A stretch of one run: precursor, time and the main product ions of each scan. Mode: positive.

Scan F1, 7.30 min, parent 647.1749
301.0326,29 | 319.0442,100 | 320.0438,15

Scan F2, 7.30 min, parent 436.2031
81.0682,6 | 93.0718,8 | 99.0438,6 | 107.0784,6 | 127.0385,5 | 135.1195,17 | 153.1284,100 | 154.1316,15 | 297.1443,5

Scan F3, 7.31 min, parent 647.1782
273.0445,4 | 301.0330,17 | 319.0457,100 | 320.0514,13

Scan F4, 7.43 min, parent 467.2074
81.0705,17 | 121.1013,26 | 149.0949,100 | 150.0972,13 | 167.1074,37 | 168.0981,10 | 293.1386,13 | 311.1500,30 | 312.1579,11 | 329.1589,29

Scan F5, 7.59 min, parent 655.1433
177.0564,19 | 178.0565,5 | 317.0653,100 | 318.0689,30

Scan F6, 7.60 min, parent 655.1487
121.0943,4 | 149.0989,5 | 177.0530,14 | 303.0566,4 | 317.0651,100 | 318.0649,19 | 339.1109,7

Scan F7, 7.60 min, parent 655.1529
177.0547,22 | 317.0663,100 | 318.0633,25

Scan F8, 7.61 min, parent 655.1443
177.0545,26 | 317.0645,100 | 318.0640,16 | 321.0769,4 | 339.1060,6

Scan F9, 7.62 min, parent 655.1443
149.0952,4 | 177.0527,37 | 317.0652,100 | 317.1699,5 | 318.0690,22

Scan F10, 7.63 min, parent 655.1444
177.0531,30 | 317.0651,100 | 318.0675,19 | 321.0828,6

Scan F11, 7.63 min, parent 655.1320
85.0281,5 | 177.0544,21 | 178.0663,8 | 293.1219,6 | 311.1413,5 | 317.0653,100 | 318.0664,19 | 318.1633,5

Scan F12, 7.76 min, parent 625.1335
97.0274,5 | 147.0450,11 | 177.0533,5 | 207.1717,5 | 209.0786,8 | 297.1856,5 | 317.0641,100 | 317.1644,6 | 318.0691,19 | 319.0785,6

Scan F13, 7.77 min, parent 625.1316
147.0453,14 | 309.1373,5 | 317.0651,100 | 318.0674,14 | 319.0718,8

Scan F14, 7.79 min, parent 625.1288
121.0959,5 | 147.0415,11 | 163.0587,4 | 301.0781,4 | 302.0676,4 | 317.0665,100 | 318.0690,20 | 418.2223,4

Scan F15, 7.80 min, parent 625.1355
147.0444,17 | 163.0406,7 | 177.0524,6 | 317.0683,100 | 318.0670,19 | 343.2760,6 | 406.7115,9

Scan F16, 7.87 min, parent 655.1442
177.0553,22 | 178.0559,5 | 207.0693,6 | 287.0573,7 | 303.0457,6 | 317.0657,100 | 317.1752,7 | 318.0655,24 | 327.0728,5 | 331.0903,6

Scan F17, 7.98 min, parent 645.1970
81.0676,5 | 137.0661,6 | 149.0924,10 | 303.0500,7 | 317.0660,100 | 318.0720,14 | 627.2119,14 | 628.5204,5

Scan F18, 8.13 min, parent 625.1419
147.0398,6 | 177.0582,35 | 287.0537,100 | 288.0679,11 | 317.0633,7 | 339.1008,7 | 417.0316,5

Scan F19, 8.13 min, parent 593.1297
273.1397,5 | 285.0741,100 | 286.0743,13 | 287.0549,5 | 461.1184,9

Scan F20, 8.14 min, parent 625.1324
145.0381,6 | 177.0564,56 | 178.0639,5 | 287.0543,100 | 288.0602,19 | 321.0866,7 | 339.1153,6 | 603.8279,4

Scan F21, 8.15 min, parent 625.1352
177.0554,49 | 178.0556,5 | 287.0551,100 | 287.1649,5 | 288.0539,11 | 317.0570,8 | 318.1042,5 | 321.1031,7 | 339.1178,8

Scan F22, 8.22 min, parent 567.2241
145.0565,5 | 147.0517,5 | 149.0955,100 | 150.0965,8 | 167.1082,23 | 168.1134,7 | 179.0760,7 | 293.1357,20 | 294.1330,7 | 311.1451,34

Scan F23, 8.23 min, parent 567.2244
127.0379,6 | 149.0946,100 | 150.0971,6 | 167.1067,23 | 177.0519,5 | 179.0714,10 | 293.1417,12 | 303.0523,10 | 311.1573,23 | 312.1461,6

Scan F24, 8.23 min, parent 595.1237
147.0446,43 | 177.0547,16 | 181.0791,7 | 285.0753,74 | 286.0759,31 | 287.0577,100 | 288.0581,16 | 309.0915,10 | 461.0952,7 | 593.1409,5

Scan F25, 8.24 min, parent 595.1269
147.0429,55 | 177.0540,38 | 178.0540,6 | 285.0769,44 | 286.0753,23 | 287.0539,100 | 288.0610,13 | 289.0559,7 | 291.0865,10 | 339.1032,6

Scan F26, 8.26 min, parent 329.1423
69.0329,15 | 79.0531,17 | 81.0689,24 | 93.0337,16 | 93.0684,29 | 109.0306,14 | 121.1020,23 | 149.0963,100 | 150.1039,14 | 167.1053,17

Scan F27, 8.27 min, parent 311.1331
69.0326,18 | 79.0528,29 | 81.0323,13 | 85.0275,12 | 93.0694,54 | 94.0711,10 | 121.1013,54 | 149.0963,100 | 150.1015,11 | 167.1047,14

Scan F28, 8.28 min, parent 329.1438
79.0554,11 | 81.0347,8 | 81.0708,19 | 93.0692,25 | 97.0280,14 | 111.0452,8 | 121.1014,31 | 149.0963,100 | 150.1003,9 | 167.1070,12

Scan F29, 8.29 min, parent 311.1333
69.0333,15 | 79.0551,21 | 81.0338,12 | 85.0271,17 | 93.0698,81 | 97.0280,10 | 121.0998,46 | 149.0978,100 | 150.1000,12 | 167.1059,12

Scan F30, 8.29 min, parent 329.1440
69.0336,8 | 81.0704,17 | 85.0278,12 | 93.0705,17 | 97.0284,10 | 111.0435,12 | 121.1018,25 | 149.0964,100 | 150.0979,11 | 167.1064,12

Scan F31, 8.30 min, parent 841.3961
149.0968,26 | 167.1058,24 | 275.1269,13 | 293.1363,12 | 311.1483,100 | 312.1521,14 | 329.1596,35 | 621.2926,29 | 622.2985,11 | 639.3087,11

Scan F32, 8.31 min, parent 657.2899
121.0984,6 | 149.0961,100 | 150.1013,10 | 167.1067,44 | 275.1255,13 | 293.1382,17 | 311.1487,89 | 312.1556,15 | 329.1576,31 | 330.1629,6

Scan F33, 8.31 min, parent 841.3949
149.0960,33 | 167.1065,24 | 275.1288,14 | 293.1389,11 | 311.1495,100 | 312.1519,20 | 329.1603,32 | 621.2903,30 | 622.2979,9 | 639.3047,12

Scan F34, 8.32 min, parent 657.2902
81.0704,7 | 149.0967,100 | 150.0982,13 | 167.1064,49 | 275.1254,10 | 293.1385,16 | 311.1484,99 | 312.1538,15 | 329.1604,28 | 621.2928,10

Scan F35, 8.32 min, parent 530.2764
81.0702,16 | 149.0962,100 | 150.0989,12 | 167.1068,80 | 168.1074,15 | 293.1379,26 | 311.1486,56 | 312.1620,9 | 329.1620,59 | 330.1650,14

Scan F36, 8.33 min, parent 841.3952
149.0962,27 | 167.1067,20 | 275.1277,14 | 293.1362,12 | 311.1489,100 | 312.1544,16 | 329.1587,41 | 621.2894,35 | 622.2926,12 | 639.3062,13

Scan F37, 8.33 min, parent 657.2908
149.0970,96 | 150.0992,16 | 167.1066,68 | 275.1263,14 | 293.1389,20 | 311.1496,100 | 312.1539,15 | 329.1581,25 | 330.1608,10 | 621.2965,9

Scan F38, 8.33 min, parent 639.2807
149.0965,100 | 150.0977,9 | 167.1087,26 | 168.1074,5 | 275.1271,5 | 293.1376,15 | 311.1477,40 | 312.1484,8 | 459.2252,5 | 621.3121,5

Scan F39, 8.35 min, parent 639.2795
127.0405,5 | 149.0966,100 | 150.0986,9 | 167.1066,26 | 275.1261,8 | 293.1356,13 | 294.1390,5 | 311.1534,33 | 312.1520,8 | 329.1550,9

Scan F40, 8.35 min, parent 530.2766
81.0691,22 | 121.1000,10 | 127.0327,12 | 149.0965,93 | 167.1060,100 | 293.1377,20 | 311.1483,59 | 312.1581,18 | 329.1608,62 | 330.1599,14

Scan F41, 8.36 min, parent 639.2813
121.0998,7 | 145.0518,6 | 149.0971,100 | 150.1021,14 | 167.1065,29 | 168.1097,5 | 293.1409,14 | 311.1481,58 | 312.1486,8 | 329.1638,9

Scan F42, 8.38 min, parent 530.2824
81.0692,14 | 149.0962,100 | 150.0962,14 | 167.1076,83 | 168.1174,12 | 293.1353,19 | 311.1485,43 | 312.1515,13 | 329.1556,66 | 330.1715,16

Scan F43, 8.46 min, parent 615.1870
149.0967,13 | 287.0556,100 | 288.0603,20 | 289.0596,4 | 311.1539,7 | 597.1848,12 | 598.1962,6

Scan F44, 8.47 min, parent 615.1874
149.0956,16 | 287.0544,100 | 288.0581,17 | 597.1917,13 | 598.1971,5

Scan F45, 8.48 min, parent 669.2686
81.0695,26 | 137.0607,71 | 149.0960,100 | 163.0773,28 | 167.1066,44 | 175.0774,95 | 291.1013,20 | 311.1442,32 | 323.1267,67 | 324.1313,25

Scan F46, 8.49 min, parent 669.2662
81.0687,30 | 137.0599,68 | 149.0967,100 | 163.0773,30 | 167.1054,40 | 175.0755,90 | 311.1414,30 | 323.1278,73 | 325.1437,21 | 329.1583,26

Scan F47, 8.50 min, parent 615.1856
149.0963,16 | 287.0542,100 | 288.0573,14 | 311.1471,4 | 597.1968,9

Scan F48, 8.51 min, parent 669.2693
81.0702,24 | 137.0611,62 | 149.0967,100 | 163.0761,30 | 167.1068,36 | 175.0764,81 | 311.1380,29 | 323.1261,63 | 325.1420,20 | 329.1598,19

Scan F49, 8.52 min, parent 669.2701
81.0687,28 | 137.0604,65 | 149.0971,97 | 163.0739,30 | 167.1084,35 | 175.0760,100 | 311.1455,29 | 323.1273,65 | 325.1438,22 | 329.1590,16

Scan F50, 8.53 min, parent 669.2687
81.0702,17 | 137.0603,54 | 149.0961,100 | 163.0763,33 | 167.1070,40 | 175.0746,87 | 293.1376,17 | 311.1412,29 | 323.1272,63 | 325.1432,21

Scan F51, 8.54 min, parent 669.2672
81.0693,24 | 137.0601,65 | 149.0957,100 | 163.0752,32 | 167.1071,32 | 175.0762,83 | 293.1395,15 | 311.1396,25 | 323.1266,58 | 325.1446,18

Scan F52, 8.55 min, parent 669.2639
81.0699,27 | 137.0591,64 | 149.0972,100 | 163.0743,30 | 167.1071,40 | 175.0758,97 | 311.1435,31 | 323.1259,85 | 325.1454,21 | 329.1612,18

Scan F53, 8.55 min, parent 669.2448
81.0684,26 | 137.0602,75 | 149.0967,99 | 163.0730,40 | 167.1057,42 | 175.0753,100 | 311.1377,35 | 323.1258,83 | 324.1288,19 | 325.1436,21

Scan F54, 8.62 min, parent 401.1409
137.0596,100 | 138.0612,10 | 149.0865,5 | 168.0950,5 | 188.0827,5 | 195.0647,14 | 219.1010,15 | 249.1029,5 | 371.1420,11 | 372.1562,5

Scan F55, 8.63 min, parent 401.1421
137.0605,100 | 138.0644,5 | 151.0400,4 | 181.0836,4 | 195.0705,14 | 247.0921,5 | 371.1519,12

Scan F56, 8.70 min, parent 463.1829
181.0977,10 | 195.0630,12 | 246.1008,5 | 247.1573,4 | 270.0402,5 | 285.0734,100 | 286.0819,42 | 287.0776,13 | 301.0700,5 | 304.0656,5

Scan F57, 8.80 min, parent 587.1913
85.0287,8 | 91.0531,8 | 117.0693,100 | 118.0734,22 | 131.0484,7 | 159.0800,7 | 163.0403,19 | 175.0445,6 | 245.1212,6 | 279.0995,24

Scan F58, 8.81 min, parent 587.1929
85.0270,7 | 91.0469,7 | 117.0699,100 | 118.0744,12 | 137.0322,6 | 163.0376,39 | 251.1069,6 | 279.1049,14 | 325.0998,6 | 441.1466,7

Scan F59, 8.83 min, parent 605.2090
91.0511,7 | 117.0701,100 | 118.0768,6 | 159.0786,8 | 163.0380,32 | 245.1202,4 | 276.1260,5 | 279.1082,8 | 325.0927,12

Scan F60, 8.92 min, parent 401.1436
137.0599,100 | 138.0713,12 | 151.0397,21 | 151.0681,11 | 181.0850,24 | 182.0863,7 | 195.0610,11 | 235.0911,6 | 249.1393,7 | 371.1486,12

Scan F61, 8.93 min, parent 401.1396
137.0597,100 | 138.0692,10 | 151.0387,22 | 151.0793,5 | 166.0606,7 | 181.0866,29 | 195.0667,13 | 219.0987,8 | 371.1421,16 | 371.2069,6

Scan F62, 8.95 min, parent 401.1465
137.0611,100 | 138.0613,10 | 143.0482,6 | 151.0385,17 | 181.0892,20 | 195.0675,9 | 204.0682,4 | 235.1197,6 | 365.1280,5 | 371.1495,17

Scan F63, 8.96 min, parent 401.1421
137.0597,100 | 138.0615,10 | 143.0491,7 | 151.0409,10 | 181.0824,24 | 195.0682,7 | 219.1029,4 | 235.0902,5 | 365.1611,4 | 371.1626,6

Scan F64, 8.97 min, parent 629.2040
149.0939,6 | 301.0693,100 | 301.1609,5 | 302.0781,16 | 611.2177,11 | 612.1893,4

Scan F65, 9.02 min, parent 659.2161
67.0530,4 | 149.0990,10 | 219.1279,6 | 331.0811,100 | 332.0842,18 | 641.2497,6

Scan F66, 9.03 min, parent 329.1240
81.0707,18 | 93.0710,13 | 95.0877,63 | 97.0310,9 | 121.0994,15 | 149.0963,10 | 217.0495,100 | 218.0522,9 | 231.0712,10 | 293.1217,9

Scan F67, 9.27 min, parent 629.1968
121.1007,5 | 149.0928,16 | 293.1286,5 | 301.0693,100 | 302.0652,21 | 459.1883,6 | 587.3016,5 | 611.2119,19 | 612.2756,5

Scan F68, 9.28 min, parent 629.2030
149.0943,18 | 301.0698,100 | 302.0747,24 | 311.1465,7 | 388.0648,11 | 611.2177,21 | 611.4638,5 | 612.2377,9

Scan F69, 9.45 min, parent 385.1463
151.0761,100 | 152.0783,16 | 153.0764,4 | 165.0573,27 | 180.0921,5 | 189.0874,11 | 217.0824,5 | 219.0948,5 | 355.1550,10 | 356.1536,5

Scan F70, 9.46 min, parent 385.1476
151.0752,100 | 152.0788,11 | 165.0560,15 | 191.1031,5 | 217.0880,9 | 355.1555,10

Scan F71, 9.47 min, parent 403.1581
81.0336,7 | 151.0752,19 | 165.0538,100 | 166.0605,12 | 167.0721,7 | 188.1077,6 | 203.1065,14 | 217.0832,21 | 219.0912,7 | 340.1390,6

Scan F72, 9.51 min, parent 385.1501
151.0751,100 | 152.0779,14 | 165.0560,11 | 189.0919,12 | 217.0970,7 | 219.0964,5 | 355.1425,9

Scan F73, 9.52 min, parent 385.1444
151.0759,100 | 152.0825,10 | 165.0564,13 | 189.0946,7 | 217.0923,6 | 219.0934,4 | 355.1530,10

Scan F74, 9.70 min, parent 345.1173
93.0743,8 | 95.0846,96 | 217.0495,100 | 218.0498,21 | 231.0636,22 | 251.1060,10 | 265.1184,14 | 265.1792,11 | 293.1178,14 | 311.1302,10

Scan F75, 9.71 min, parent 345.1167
67.0570,8 | 81.0690,10 | 95.0861,55 | 96.0876,13 | 217.0490,100 | 218.0508,15 | 231.0697,16 | 251.1042,9 | 293.1163,12 | 311.1276,9

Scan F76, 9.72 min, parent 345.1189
67.0543,9 | 81.0688,10 | 93.0717,8 | 95.0861,67 | 217.0477,100 | 218.0494,15 | 231.0629,21 | 251.1060,11 | 293.1153,11 | 311.1242,14

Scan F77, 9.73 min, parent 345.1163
95.0856,68 | 213.0509,10 | 217.0478,100 | 218.0526,21 | 227.0651,9 | 231.0654,16 | 251.1030,13 | 265.1155,10 | 293.1217,13 | 311.1231,14

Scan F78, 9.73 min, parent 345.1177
95.0860,50 | 213.0485,8 | 217.0500,100 | 218.0534,8 | 231.0712,10 | 251.1091,7 | 265.1207,10 | 293.1161,8 | 311.1248,6 | 313.1165,7

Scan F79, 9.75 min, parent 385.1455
151.0738,100 | 152.0793,13 | 165.0551,15 | 189.0909,10 | 355.1532,10

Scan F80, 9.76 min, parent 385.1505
151.0749,100 | 152.0778,14 | 152.1129,4 | 165.0536,25 | 189.0937,12 | 217.0878,6 | 219.1052,7 | 355.1526,8

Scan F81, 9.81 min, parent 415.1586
151.0743,10 | 165.0549,28 | 181.0867,100 | 182.0928,7 | 189.0897,24 | 217.0882,10 | 219.1029,5 | 354.1454,8 | 385.1548,14 | 386.1767,5

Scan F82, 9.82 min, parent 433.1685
151.0759,11 | 165.0538,100 | 166.0580,12 | 181.0836,39 | 191.1086,15 | 217.0828,28 | 233.1159,11 | 235.0967,13 | 354.1436,15 | 385.1571,13

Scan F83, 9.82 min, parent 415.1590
151.0742,23 | 165.0533,35 | 181.0877,100 | 182.0841,12 | 189.0897,31 | 195.0614,8 | 217.0814,21 | 219.0954,9 | 385.1629,23 | 386.1674,10

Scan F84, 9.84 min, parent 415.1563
151.0748,22 | 165.0549,28 | 181.0849,100 | 182.0849,10 | 189.0910,31 | 190.0901,8 | 190.1555,7 | 217.0861,26 | 219.0969,7 | 385.1654,12

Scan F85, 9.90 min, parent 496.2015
176.0854,11 | 192.0856,8 | 195.0650,29 | 205.0880,8 | 207.1013,100 | 208.1059,13 | 219.1030,10 | 249.1117,12 | 267.1281,27 | 268.1213,10

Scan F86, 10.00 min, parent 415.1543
151.0740,100 | 152.0770,13 | 165.0551,36 | 166.0567,8 | 181.0881,67 | 182.0882,8 | 189.0939,14 | 190.0938,9 | 195.0685,9 | 385.1667,16

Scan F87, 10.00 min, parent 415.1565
151.0747,100 | 152.0795,7 | 165.0535,25 | 166.0627,10 | 179.0739,5 | 181.0860,43 | 189.0990,5 | 195.0630,20 | 219.1007,15 | 385.1607,16

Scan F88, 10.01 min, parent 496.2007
176.0883,11 | 177.0871,8 | 195.0628,8 | 205.0826,11 | 207.1025,100 | 208.1100,7 | 237.1202,8 | 249.1157,8 | 267.1239,40 | 268.1232,11

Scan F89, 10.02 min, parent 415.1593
151.0759,100 | 152.0785,13 | 165.0556,18 | 181.0867,23 | 189.0918,5 | 195.0658,12 | 217.0743,4 | 219.1006,9 | 249.1196,4 | 385.1679,10

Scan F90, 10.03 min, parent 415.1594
151.0752,100 | 152.0774,11 | 165.0579,12 | 181.0868,22 | 189.0900,5 | 195.0643,17 | 219.1030,7 | 249.1115,4 | 385.1672,11

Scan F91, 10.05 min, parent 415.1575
151.0760,100 | 152.0793,9 | 165.0542,12 | 181.0841,25 | 189.0913,6 | 195.0645,16 | 219.1010,8 | 249.1094,4 | 385.1625,9

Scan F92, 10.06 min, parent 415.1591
151.0761,100 | 152.0785,10 | 165.0565,11 | 166.0615,4 | 181.0862,24 | 189.0913,4 | 195.0651,15 | 219.1032,4 | 385.1646,10

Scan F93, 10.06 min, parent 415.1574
151.0751,100 | 152.0796,9 | 165.0539,13 | 181.0851,19 | 189.0887,5 | 195.0647,11 | 219.1011,7 | 385.1643,10

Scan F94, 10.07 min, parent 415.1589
151.0759,100 | 152.0789,10 | 165.0549,15 | 181.0858,19 | 195.0671,12 | 219.1031,8 | 385.1680,10

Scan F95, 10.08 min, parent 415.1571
151.0756,100 | 152.0805,11 | 165.0551,20 | 181.0853,22 | 189.0908,5 | 195.0670,17 | 219.1023,9 | 249.1093,5 | 385.1617,12 | 386.1693,4

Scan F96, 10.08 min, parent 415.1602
151.0753,100 | 152.0793,9 | 165.0549,20 | 166.0603,6 | 181.0848,28 | 189.0943,5 | 195.0652,15 | 219.1037,6 | 249.1103,4 | 385.1618,8

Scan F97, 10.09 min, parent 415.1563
151.0758,100 | 152.0788,13 | 165.0547,19 | 166.0608,6 | 181.0865,26 | 182.0899,5 | 189.0930,5 | 195.0667,15 | 219.1017,9 | 385.1683,11

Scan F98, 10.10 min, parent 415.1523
151.0754,100 | 152.0796,10 | 165.0542,26 | 166.0611,9 | 181.0856,37 | 182.0920,5 | 195.0650,15 | 219.1013,8 | 249.1123,6 | 385.1656,11

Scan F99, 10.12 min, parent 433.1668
151.0778,24 | 165.0589,20 | 181.0851,61 | 195.0637,100 | 196.0693,14 | 217.0838,22 | 235.0946,13 | 247.0946,18 | 354.1438,11 | 385.1617,12

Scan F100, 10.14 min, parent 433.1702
151.0784,15 | 165.0556,30 | 167.0644,10 | 181.0867,38 | 195.0643,100 | 203.1055,14 | 219.1045,12 | 247.0970,27 | 354.1593,12 | 415.1669,10

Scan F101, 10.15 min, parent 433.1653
151.0748,22 | 165.0554,19 | 181.0885,44 | 182.0906,18 | 195.0645,100 | 196.0688,18 | 217.0828,23 | 219.1038,17 | 247.1004,26 | 415.1696,14

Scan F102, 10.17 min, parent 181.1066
79.0538,37 | 81.0697,23 | 91.0548,29 | 93.0694,79 | 95.0853,31 | 105.0692,27 | 107.0854,100 | 121.0990,33 | 135.1161,35 | 163.1135,20

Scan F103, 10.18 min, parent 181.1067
79.0541,46 | 91.0542,29 | 93.0706,81 | 95.0862,42 | 105.0702,24 | 107.0846,100 | 121.0634,22 | 121.1015,41 | 135.1158,63 | 163.1120,37

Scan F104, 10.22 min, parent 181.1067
79.0535,28 | 81.0690,25 | 91.0542,28 | 93.0693,80 | 95.0856,30 | 105.0694,24 | 107.0854,100 | 121.1010,44 | 135.1163,54 | 163.1099,19

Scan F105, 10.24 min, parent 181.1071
79.0561,43 | 81.0711,27 | 91.0539,39 | 93.0705,100 | 95.0852,53 | 107.0864,99 | 119.0855,44 | 121.1007,66 | 135.1166,88 | 163.1114,45

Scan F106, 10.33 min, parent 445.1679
166.0631,17 | 181.0850,100 | 182.0885,22 | 195.0661,88 | 196.0712,11 | 209.0760,16 | 219.0968,10 | 247.1001,9 | 368.1765,6 | 409.1599,7

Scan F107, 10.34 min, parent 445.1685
166.0607,16 | 181.0858,100 | 182.0897,8 | 188.0831,5 | 195.0653,63 | 196.0681,5 | 209.0795,6 | 219.1015,11 | 247.0962,9 | 249.1099,5

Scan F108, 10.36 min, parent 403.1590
137.0597,100 | 175.0798,20 | 181.0865,24 | 187.0771,14 | 204.0783,14 | 205.0849,11 | 219.1026,56 | 231.0990,18 | 261.1208,12 | 314.1095,19

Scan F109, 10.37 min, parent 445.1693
166.0608,5 | 181.0863,100 | 182.0903,12 | 188.0799,4 | 195.0656,48 | 196.0694,6 | 219.1025,14 | 247.0966,11 | 249.1116,5 | 415.1768,7

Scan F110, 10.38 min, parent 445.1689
166.0633,5 | 181.0868,100 | 182.0892,9 | 188.0803,6 | 195.0655,33 | 219.1028,16 | 247.0962,12 | 249.1103,4 | 415.1751,9

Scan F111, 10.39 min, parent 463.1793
181.0848,53 | 195.0668,100 | 219.1021,17 | 233.1225,15 | 235.0943,16 | 247.0974,29 | 277.1016,14 | 384.1545,17 | 445.1754,30 | 446.1955,18

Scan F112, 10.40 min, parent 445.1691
181.0863,100 | 182.0896,8 | 188.0820,4 | 195.0656,27 | 219.1021,19 | 247.0981,13 | 249.1112,6 | 415.1749,11

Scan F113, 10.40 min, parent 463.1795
181.0861,70 | 195.0671,100 | 196.0697,21 | 219.0971,12 | 233.1218,21 | 247.0945,59 | 259.0934,12 | 277.1103,15 | 415.1687,11 | 445.1832,27

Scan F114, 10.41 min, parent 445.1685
181.0866,100 | 182.0893,11 | 188.0849,5 | 195.0652,26 | 219.1018,20 | 247.0970,13 | 249.1132,5 | 415.1758,9

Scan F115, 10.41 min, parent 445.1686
181.0863,100 | 182.0909,8 | 188.0851,4 | 195.0652,26 | 219.1023,16 | 247.0960,14 | 249.1120,5 | 415.1761,9

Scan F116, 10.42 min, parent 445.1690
181.0862,100 | 182.0907,10 | 188.0833,6 | 195.0649,27 | 219.1014,21 | 247.0964,15 | 249.1117,4 | 415.1738,12

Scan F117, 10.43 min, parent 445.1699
181.0865,100 | 182.0913,8 | 188.0839,6 | 195.0657,29 | 219.1020,19 | 247.0970,13 | 249.1124,7 | 415.1758,11

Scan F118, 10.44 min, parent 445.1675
181.0864,100 | 182.0887,12 | 188.0838,6 | 195.0655,25 | 219.1014,19 | 247.0972,15 | 249.1120,7 | 415.1734,12

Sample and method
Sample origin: Eremophila caerulea
Instrument: micrOTOF-Q II
This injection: setting: eremean; material: leaf extract; phylogenetic clade: h3
Title: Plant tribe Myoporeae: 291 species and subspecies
